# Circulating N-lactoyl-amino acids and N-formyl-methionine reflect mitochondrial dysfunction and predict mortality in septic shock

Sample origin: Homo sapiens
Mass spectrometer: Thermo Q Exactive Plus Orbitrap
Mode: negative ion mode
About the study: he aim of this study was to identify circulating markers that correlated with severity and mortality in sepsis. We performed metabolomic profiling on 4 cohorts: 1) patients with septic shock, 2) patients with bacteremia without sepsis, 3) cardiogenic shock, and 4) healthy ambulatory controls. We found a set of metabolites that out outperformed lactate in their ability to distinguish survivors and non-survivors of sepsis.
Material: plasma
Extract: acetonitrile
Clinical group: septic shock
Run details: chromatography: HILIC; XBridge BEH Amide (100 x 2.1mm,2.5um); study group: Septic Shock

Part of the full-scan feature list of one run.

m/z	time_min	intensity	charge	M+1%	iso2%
344.085	3.00	5.3e4	-	-	-
91.030	3.02	2.2e5	-	-	-
117.015	3.02	5.3e4	-	-	-
219.054	3.04	4.7e4	-	-	-
141.092	3.06	5.5e5	1	9	-
135.012	3.06	7.0e4	-	-	-
262.620	3.08	1.8e5	-	-	-
124.002	3.08	1.7e5	-	-	-
407.280	3.08	6.6e4	-	-	-
463.113	3.08	6.2e4	-	-	-
211.505	3.08	5.7e4	-	-	-
159.103	3.10	3.2e5	1	10	-
306.058	3.10	2.0e5	-	-	-
239.009	3.10	1.0e5	-	-	-
195.087	3.12	3.6e5	-	-	-
171.043	3.12	3.4e5	-	-	-
135.066	3.12	2.2e5	-	-	-
173.040	3.12	1.2e5	-	-	-
119.947	3.12	1.1e5	-	-	-
273.993	3.12	8.4e4	-	-	-
369.156	3.14	9.4e5	-	-	-
317.066	3.14	6.9e5	1	10	36
320.066	3.14	2.7e5	-	-	-
213.017	3.14	2.3e5	-	-	-
142.066	3.14	2.0e5	-	-	-
92.026	3.14	1.3e5	-	-	-
425.121	3.14	9.0e4	-	-	-
179.046	3.14	8.5e4	-	-	-
501.105	3.14	7.9e4	-	-	-
322.063	3.14	7.9e4	-	-	-
548.123	3.16	5.8e5	-	-	-
186.056	3.16	4.0e5	-	-	-
331.059	3.16	4.0e5	1	15	36
286.925	3.16	3.1e5	-	-	-
370.975	3.16	2.6e5	-	-	-
308.071	3.16	2.2e5	-	-	-
201.027	3.16	2.2e5	-	-	-
405.132	3.16	2.1e5	-	-	-
211.098	3.16	2.0e5	-	-	-
300.040	3.16	1.9e5	-	-	-
